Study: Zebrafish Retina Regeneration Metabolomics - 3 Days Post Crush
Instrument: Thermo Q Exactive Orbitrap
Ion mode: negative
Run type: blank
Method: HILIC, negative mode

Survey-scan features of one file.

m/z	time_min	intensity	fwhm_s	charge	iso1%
178.815	3.71	3.7e4	27	-	-
277.185	3.71	3.3e4	29	-	-
309.172	3.71	3.1e4	14	-	-
368.861	3.73	3.2e4	20	-	-
141.020	3.73	3.1e4	13	-	-
410.818	3.73	3.1e4	16	-	-
233.940	3.73	2.5e4	8	-	-
334.798	3.74	1.3e5	81	-	-
216.880	3.74	3.7e4	22	-	-
221.182	3.74	3.6e4	18	-	-
174.828	3.74	3.2e4	7	-	-
336.797	3.76	7.9e4	95	-	-
434.862	3.76	6.9e4	26	-	-
116.024	3.76	6.1e4	155	-	-
158.910	3.76	5.9e4	28	-	-
215.092	3.76	3.2e4	6	-	-
228.205	3.76	2.9e4	6	-	-
334.939	3.78	5.2e4	27	-	-
323.962	3.78	3.8e4	27	-	-
249.150	3.78	3.7e4	39	-	-
212.928	3.78	3.5e4	16	-	-
142.924	3.80	1.1e5	45	-	-
580.452	3.80	6.3e4	5	-	-
162.939	3.80	6.0e4	38	-	-
99.044	3.80	3.6e4	41	-	-
170.090	3.80	3.6e4	46	-	-
240.910	3.81	4.6e4	29	-	-
69.008	3.81	3.6e4	8	-	-
194.111	3.81	3.4e4	27	-	-
121.030	3.83	7.9e4	52	-	-
293.946	3.83	3.6e4	7	-	-
250.084	3.85	3.8e4	20	-	-
239.913	3.87	2.2e5	45	1	19
198.954	3.87	1.7e5	34	-	-
266.805	3.87	9.4e4	24	-	-
100.925	3.87	4.6e4	42	-	-
174.828	3.87	4.5e4	16	-	-
157.872	3.87	4.5e4	16	-	-
116.071	3.87	2.8e4	4	-	-
166.836	3.88	2.3e5	37	-	-
330.920	3.88	2.0e5	38	1	27
210.842	3.88	1.8e5	15	-	-
155.865	3.88	1.6e5	8	-	-
338.796	3.88	1.6e5	86	-	-
255.823	3.88	1.5e5	12	-	-
257.820	3.88	1.4e5	9	-	-
268.802	3.88	1.3e5	35	-	-
208.845	3.88	1.2e5	17	-	-
168.832	3.88	1.1e5	36	-	-
154.880	3.88	9.8e4	46	-	-
212.839	3.88	8.9e4	12	-	-
270.799	3.88	7.6e4	34	-	-
138.889	3.88	6.8e4	16	-	-
153.052	3.88	6.7e4	45	-	-
254.939	3.88	6.6e4	28	-	-
318.888	3.88	6.5e4	48	-	-
144.056	3.88	5.5e4	146	-	-
131.956	3.88	5.4e4	66	-	-
259.817	3.88	5.1e4	15	-	-
329.923	3.88	5.0e4	39	-	-
292.802	3.88	4.7e4	75	-	-
223.796	3.88	4.5e4	8	-	-
204.942	3.88	4.3e4	30	-	-
138.859	3.88	4.1e4	81	-	-
108.901	3.88	4.1e4	26	-	-
264.951	3.88	4.0e4	20	-	-
251.946	3.88	3.8e4	21	-	-
119.985	3.88	3.7e4	13	-	-
350.761	3.88	3.5e4	5	-	-
176.961	3.90	1.1e5	27	-	-
96.921	3.90	8.0e4	30	-	-
236.919	3.90	7.8e4	50	-	-
208.825	3.90	6.1e4	106	-	-
218.035	3.90	5.6e4	67	-	-
275.037	3.90	4.7e4	60	-	-
276.979	3.90	3.2e4	12	-	-
239.906	3.90	3.2e4	6	-	-
144.869	3.90	3.0e4	6	-	-
136.862	3.92	2.2e5	70	-	-
252.942	3.92	1.6e5	28	-	-
154.928	3.92	1.1e5	66	-	-
157.061	3.92	3.6e4	8	-	-
221.799	3.92	3.3e4	7	-	-
177.103	3.92	3.0e4	8	-	-
119.036	3.92	2.8e4	9	-	-
132.945	3.92	2.6e4	12	-	-
332.917	3.94	8.2e4	36	-	-
173.967	3.94	8.0e4	28	-	-
162.893	3.94	2.8e4	10	-	-
152.002	3.95	2.1e5	9	-	-
162.933	3.97	1.4e5	34	-	-
208.145	3.97	3.9e4	7	-	-
205.160	3.97	3.2e4	7	-	-
247.797	3.97	2.9e4	9	-	-
212.887	3.99	3.2e4	16	-	-
120.016	3.99	2.8e4	10	-	-
315.894	4.01	2.0e5	47	-	-
212.928	4.01	4.6e4	8	-	-
328.169	4.01	3.8e4	10	-	-
187.107	4.01	3.3e4	37	-	-
